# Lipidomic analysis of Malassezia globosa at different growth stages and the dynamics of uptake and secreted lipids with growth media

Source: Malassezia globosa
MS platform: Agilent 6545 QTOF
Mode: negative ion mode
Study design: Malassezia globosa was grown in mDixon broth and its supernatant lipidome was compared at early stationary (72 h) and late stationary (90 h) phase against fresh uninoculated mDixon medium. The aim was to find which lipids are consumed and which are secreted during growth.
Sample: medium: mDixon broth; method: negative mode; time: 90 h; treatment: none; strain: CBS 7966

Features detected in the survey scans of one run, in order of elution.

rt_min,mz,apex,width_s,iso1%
21.23,607.460,1.1e3,12,33
21.23,513.329,1.1e3,23,-
21.24,118.001,8.7e2,5,-
21.25,206.014,1.1e3,5,-
21.25,503.321,8.8e2,19,-
21.25,216.016,8.6e2,6,-
21.25,189.022,8.8e2,10,-
21.27,139.007,2.0e3,5,-
21.27,415.321,1.5e3,3,-
21.27,769.623,9.5e2,14,-
21.28,248.961,1.1e3,9,-
21.28,559.310,1.0e3,5,-
21.28,824.633,9.3e2,22,-
21.29,265.149,1.5e3,4,-
21.29,462.314,1.3e3,18,40
21.30,841.732,1.5e3,9,-
21.30,207.010,8.9e2,10,-
21.32,842.734,9.6e2,9,-
21.32,560.328,8.6e2,3,-
21.33,542.320,1.0e3,10,-
21.33,1568.331,8.7e2,9,-
21.33,205.052,1.1e3,6,-
21.34,444.322,1.1e3,8,-
21.35,474.316,1.7e3,13,-
21.35,104.021,1.2e3,6,-
21.35,414.311,1.0e3,8,-
21.35,460.333,9.7e2,6,-
21.35,246.065,9.7e2,4,-
21.35,509.317,1.7e3,5,-
21.35,418.325,1.7e3,7,-
21.35,501.362,1.4e3,5,-
21.35,313.219,1.4e3,4,-
21.35,487.362,1.3e3,5,-
21.35,114.005,1.1e3,10,-
21.36,447.315,1.9e3,11,37
21.36,458.310,1.9e3,6,-
21.36,232.013,1.8e3,7,-
21.36,453.290,1.6e3,6,-
21.36,132.868,1.0e3,12,-
21.36,161.005,9.5e2,5,-
21.36,248.968,9.4e2,6,-
21.36,415.316,1.8e3,19,-
21.36,428.272,1.5e3,4,-
21.36,203.001,1.2e3,3,-
21.36,500.366,9.5e2,4,-
21.37,297.048,1.5e3,4,-
21.37,157.012,1.4e3,6,-
21.37,275.057,1.2e3,5,-
21.37,813.602,1.1e3,12,-
21.37,769.624,9.2e2,6,-
21.38,218.053,1.8e3,6,-
21.38,527.449,1.6e3,4,54
21.38,431.302,1.1e3,3,-
21.38,413.310,1.1e3,7,-
21.38,177.001,9.6e2,7,-
21.38,144.052,9.6e2,14,-
21.38,185.010,9.1e2,8,-
21.38,414.325,8.9e2,3,-
21.38,399.312,1.7e3,3,-
21.38,566.384,1.7e3,4,-
21.38,191.000,1.5e3,5,-
21.38,261.004,1.4e3,7,-
21.38,260.008,9.9e2,8,-
21.39,186.007,2.0e3,7,-
21.39,145.049,1.8e3,8,-
21.39,458.318,1.7e3,6,-
21.39,461.327,1.6e3,4,42
21.40,115.001,1.5e3,6,-
21.40,446.320,1.5e3,8,-
21.41,128.001,1.5e3,10,-
21.41,202.002,8.7e2,9,-
21.42,248.960,1.0e3,4,-
21.43,203.016,1.5e3,2,-
21.43,104.001,8.7e2,8,-
21.44,202.998,9.8e2,10,-
21.44,305.049,9.7e2,2,-
21.44,190.019,1.2e3,3,-
21.45,274.060,1.2e3,10,-
21.45,134.865,8.8e2,20,-
21.46,559.315,1.0e3,11,-
21.46,415.309,1.3e3,2,-
21.46,312.173,1.1e3,4,-
21.48,257.937,1.6e3,5,-
21.49,157.015,1.1e3,2,-
21.49,297.154,8.7e2,5,-
21.49,128.998,1.4e3,17,-
21.50,118.000,9.1e2,4,-
21.51,475.312,9.2e2,6,-
21.52,203.017,1.3e3,5,-
21.53,461.330,1.3e3,4,-
21.54,443.321,8.8e2,2,-
21.55,156.014,1.4e3,3,-
21.55,157.013,1.1e3,7,-
21.56,573.310,1.1e3,3,-
21.57,340.205,1.1e3,11,-
21.57,309.175,9.1e2,22,-
21.58,381.233,1.2e3,2,-
21.58,559.325,9.5e2,10,-
21.59,147.009,1.6e3,2,-
21.59,415.310,1.4e3,2,-
21.59,170.833,8.6e2,11,-
21.60,118.996,1.3e3,4,-
21.61,174.006,1.5e3,2,-
21.61,532.320,1.3e3,19,-
21.63,157.012,1.2e3,2,-
21.63,1672.394,1.0e3,5,125
21.63,104.001,1.0e3,4,-
21.63,503.320,8.6e2,5,-
21.64,190.019,1.1e3,24,-
21.64,149.005,9.1e2,10,-
21.65,1028.871,9.0e2,13,-
21.66,415.308,1.2e3,2,-
21.66,542.319,9.8e2,10,-
21.66,202.999,8.8e2,4,-
21.67,157.016,1.0e3,3,-
21.67,558.331,9.6e2,3,-
21.69,162.008,8.9e2,5,-
21.69,240.061,1.5e3,2,-
21.69,461.330,1.1e3,2,-
21.70,118.997,1.7e3,3,-
21.70,248.960,1.1e3,7,-
21.71,248.971,1.1e3,9,-
21.71,219.029,8.9e2,4,-
21.71,275.169,1.2e3,2,-
21.73,312.173,1.2e3,13,-
21.74,530.321,1.7e3,17,-
21.75,415.318,1.9e3,31,-
21.75,513.328,1.4e3,2,-
21.75,709.648,8.7e2,24,-
21.75,175.021,9.0e2,16,-
21.76,755.625,2.0e3,24,76
21.79,297.154,8.9e2,36,-
21.79,335.012,1.3e3,6,-
21.79,129.021,1.2e3,3,-
21.79,458.321,9.9e2,3,-
21.79,558.334,8.8e2,2,-
21.80,1641.351,1.6e3,5,126
21.80,1027.869,1.0e3,27,-
21.80,248.971,8.7e2,8,-
21.81,297.048,2.0e3,5,-
21.81,461.330,1.0e3,5,-
21.81,219.028,8.8e2,12,-
21.82,1643.350,1.9e3,6,99
21.82,371.067,1.1e3,3,-
21.84,207.011,1.3e3,21,-
21.84,559.331,1.2e3,9,-
21.86,132.013,1.5e3,5,-
21.87,191.015,1.6e3,3,-
21.87,157.013,1.4e3,5,-
21.87,257.938,1.2e3,4,-
21.87,189.022,1.1e3,2,-
21.87,235.022,1.0e3,14,-
21.88,490.318,1.2e3,28,-
21.88,817.732,9.4e2,7,-
21.89,825.629,1.5e3,19,63
21.90,472.385,8.8e2,15,-
21.91,462.314,1.7e3,12,-
21.91,174.007,1.5e3,5,-
21.91,102.005,1.4e3,6,-
21.91,458.318,9.3e2,9,-
21.92,429.304,1.5e3,8,-
21.92,461.329,1.5e3,3,-
21.92,805.987,9.1e2,3,-
21.94,557.369,1.0e3,8,52
21.94,559.324,1.1e3,6,-
21.95,104.997,1.8e3,7,-
21.95,186.956,9.6e2,8,-
21.95,235.024,9.2e2,2,-
21.96,149.005,9.0e2,13,-
21.97,501.307,1.3e3,10,-
21.97,142.924,9.5e2,2,-
21.98,824.633,9.5e2,19,-
21.99,146.012,1.5e3,3,-
21.99,147.008,1.4e3,5,-
21.99,206.014,1.3e3,2,-
22.01,249.021,9.3e2,2,-
22.01,219.028,8.9e2,13,-
22.04,202.999,1.4e3,4,-
22.05,573.309,8.9e2,10,-
22.05,454.293,8.6e2,6,-
22.05,444.322,1.5e3,3,-
22.05,414.311,1.1e3,12,-
22.05,414.328,9.4e2,2,-
22.06,413.309,1.8e3,8,-
22.06,275.057,1.4e3,3,-
22.06,399.294,1.2e3,5,-
22.06,1454.334,1.2e3,4,-
22.06,448.316,1.1e3,8,-
22.06,527.449,2.0e3,6,-
22.06,509.318,1.8e3,5,50
22.06,261.004,1.6e3,8,-
22.06,104.021,1.5e3,4,-
22.06,204.017,1.5e3,8,-
22.06,713.622,1.3e3,5,51
22.06,371.263,1.0e3,5,-
22.06,265.052,1.0e3,7,-
22.06,185.010,9.9e2,8,-
22.06,246.065,9.7e2,5,-
22.06,1647.985,9.2e2,5,-
22.07,1530.355,2.0e3,5,74
22.07,191.000,1.5e3,6,-
22.07,399.313,1.4e3,7,-
22.07,200.059,9.3e2,10,-
22.07,1527.355,1.6e3,4,129
22.07,429.304,1.5e3,6,-
22.07,260.007,1.5e3,4,-
22.07,528.453,1.3e3,6,-
22.07,149.009,1.0e3,1,-
22.07,190.004,9.6e2,5,-
22.07,443.320,8.8e2,10,-
22.07,685.545,8.8e2,6,-
22.08,461.330,1.8e3,9,43
22.08,500.366,1.7e3,4,-
22.08,607.462,1.2e3,4,55
22.08,272.984,1.1e3,7,-
22.09,144.052,1.5e3,6,-
22.09,313.219,1.5e3,5,30
22.09,274.060,1.5e3,5,-
22.09,475.314,8.9e2,26,-
22.09,431.301,1.7e3,5,-
22.09,224.029,1.2e3,6,-
22.09,202.002,1.0e3,5,-
22.10,843.748,1.7e3,6,72
22.10,114.005,1.2e3,3,-
22.10,289.058,9.4e2,5,-
22.10,428.307,9.4e2,11,-
22.10,165.001,8.9e2,5,-
22.10,415.323,2.0e3,3,-
22.10,529.464,1.5e3,5,-
22.10,216.016,1.1e3,7,-
22.10,201.056,1.0e3,5,-
22.11,487.363,1.6e3,8,-
22.11,371.068,1.4e3,5,-
22.11,557.371,9.3e2,8,-
22.11,157.013,1.4e3,7,-
22.11,116.921,9.2e2,2,-
22.12,247.062,8.6e2,20,-
22.14,471.334,9.6e2,6,-
22.14,149.005,1.0e3,5,-
22.14,217.013,9.9e2,5,-
22.15,248.971,1.0e3,2,-
22.16,1056.719,9.2e2,1,-
22.17,415.316,2.0e3,6,-
22.17,161.004,8.8e2,7,-
22.17,240.061,9.6e2,10,-
22.18,1747.415,1.5e3,5,82
22.18,1911.446,1.0e3,4,65
22.19,542.319,1.1e3,9,-
22.19,1056.228,1.0e3,4,109
22.20,1907.458,8.7e2,4,-
22.20,543.317,1.3e3,6,49
22.20,118.997,1.1e3,5,-
22.21,335.014,8.9e2,6,-
22.22,284.268,1.1e3,3,-
22.22,119.052,9.0e2,6,-
22.24,297.154,9.1e2,5,-
22.24,559.323,8.7e2,14,-
22.25,248.961,9.6e2,24,-
22.25,415.311,1.6e3,5,-
22.27,559.315,1.0e3,3,-
22.27,490.315,9.7e2,6,-
22.30,335.013,9.1e2,10,-
22.32,593.131,1.1e3,3,-
22.32,112.007,1.4e3,2,-
22.32,982.988,1.1e3,8,-
22.33,162.893,9.4e2,4,-
22.33,415.317,1.7e3,9,-
22.35,486.354,1.0e3,2,-
22.35,177.002,8.6e2,6,-
22.36,139.007,1.7e3,5,-
22.37,326.189,1.4e3,9,-
22.37,491.321,8.7e2,7,-
22.38,175.873,1.1e3,8,-
22.38,530.321,1.5e3,18,-
22.38,490.317,1.4e3,10,-
22.38,1403.125,9.4e2,5,-
22.38,207.010,9.1e2,13,-
22.39,415.324,1.3e3,4,-
22.39,234.027,9.0e2,2,-
22.40,559.322,1.1e3,5,54
22.40,1601.374,1.9e3,5,-
22.40,204.017,9.5e2,2,-
22.41,1715.369,1.8e3,5,110
22.41,147.009,1.4e3,3,-
22.41,371.067,1.3e3,8,-
22.42,146.012,1.2e3,3,-
22.42,763.601,1.1e3,13,-
22.42,206.014,1.0e3,5,-
22.42,132.868,9.0e2,9,-
22.42,1607.374,1.0e3,5,-
22.44,312.173,9.7e2,18,-
22.45,955.971,1.6e3,9,-
22.45,825.629,1.3e3,22,-
22.50,102.005,1.6e3,3,-
22.50,163.003,1.2e3,25,-
22.51,186.957,9.7e2,5,-
22.52,415.317,1.7e3,14,-
22.52,824.632,9.4e2,24,-
22.52,206.014,8.9e2,10,-
22.53,112.006,1.2e3,3,-
22.53,490.315,1.5e3,2,-
22.54,128.999,1.1e3,3,-
22.54,162.007,9.3e2,18,-
22.55,429.304,1.9e3,5,-
22.55,156.014,1.1e3,6,-
22.55,116.921,1.1e3,11,-
22.56,146.011,1.1e3,5,-
22.57,501.308,1.3e3,10,-
22.57,255.235,1.0e3,2,-
22.57,248.972,8.7e2,14,-
22.57,149.005,1.1e3,3,-
22.57,428.307,1.0e3,28,-
22.58,207.011,1.0e3,5,-
22.59,513.328,8.8e2,36,-
22.60,532.320,1.0e3,15,-
22.60,186.956,1.0e3,6,-
22.60,132.013,1.6e3,5,-
22.60,148.007,1.2e3,3,-
22.61,529.319,1.0e3,6,-
22.61,444.353,1.0e3,6,-
22.62,339.328,8.8e2,9,-
22.63,1985.464,8.7e2,6,92
22.66,1093.734,9.3e2,4,137
22.67,769.623,1.8e3,1,37
22.67,471.334,1.2e3,14,-
22.67,415.322,1.7e3,4,-
22.67,1914.480,8.9e2,4,108
22.68,500.365,1.8e3,7,-
22.68,399.294,1.1e3,9,-
22.68,314.080,1.8e3,3,-
22.68,265.052,1.4e3,5,-
22.68,224.030,1.1e3,10,-
22.69,444.322,1.7e3,9,-
22.69,527.450,1.6e3,9,-
22.69,313.219,1.4e3,8,-
22.70,304.052,1.9e3,4,-
22.70,431.301,1.5e3,7,-
22.70,149.009,1.1e3,8,-
22.70,1530.355,9.5e2,6,101
22.70,114.006,1.8e3,4,-
22.70,161.005,1.6e3,1,-
22.70,260.008,1.4e3,4,-
22.70,274.060,1.3e3,7,-
22.70,1647.985,1.2e3,7,-
22.70,412.312,1.2e3,10,-
22.70,369.302,1.1e3,5,-
22.70,166.041,9.7e2,5,-
22.70,248.960,9.3e2,6,-
22.70,1913.477,8.6e2,3,-
22.71,1601.375,1.6e3,5,134
22.71,305.048,1.2e3,4,-
22.71,299.202,1.1e3,5,-
22.71,1819.434,1.1e3,4,139
22.71,262.004,9.2e2,4,-
22.71,242.177,9.1e2,4,-
22.71,234.027,9.0e2,11,-
22.71,371.067,1.6e3,6,-
22.71,217.054,1.1e3,7,-
22.71,241.058,1.1e3,6,-
22.71,1456.337,9.4e2,6,-
22.71,177.001,8.7e2,3,-
22.72,113.003,1.8e3,6,-
22.72,240.061,1.7e3,6,-
22.72,264.056,1.4e3,7,-
22.72,202.002,1.2e3,8,-
22.72,510.320,9.7e2,8,-
22.72,291.067,9.4e2,4,-
22.72,319.100,9.3e2,3,-
22.72,1836.484,9.3e2,4,-
22.72,487.363,2.0e3,12,-
22.72,104.021,1.9e3,3,-
22.72,144.052,1.8e3,5,-
22.72,261.004,1.6e3,8,-
22.72,488.368,1.2e3,4,-
22.72,289.059,1.0e3,4,-
22.72,528.453,9.6e2,9,-
22.72,400.315,9.0e2,2,-
22.73,203.000,1.9e3,6,-
22.73,713.623,1.8e3,6,-
22.73,607.460,1.3e3,10,-
22.73,430.302,9.8e2,3,-
22.73,475.315,9.0e2,13,-
22.73,721.454,8.9e2,21,-
22.73,185.010,8.8e2,7,-
22.73,205.053,1.9e3,6,-
22.73,509.317,1.7e3,7,-
22.73,247.062,1.6e3,3,-
22.73,275.057,1.4e3,10,-
22.73,502.365,1.4e3,7,-
22.73,315.077,1.1e3,7,-
22.73,201.056,1.0e3,15,-
22.73,371.262,1.0e3,5,-
22.74,272.985,1.5e3,7,-
22.74,200.060,1.1e3,8,-
22.75,246.064,1.2e3,3,-
22.75,399.312,1.5e3,8,-
22.75,231.014,9.7e2,7,-
22.76,567.381,1.3e3,6,-
22.76,289.058,1.1e3,4,-
22.76,996.882,9.1e2,8,66
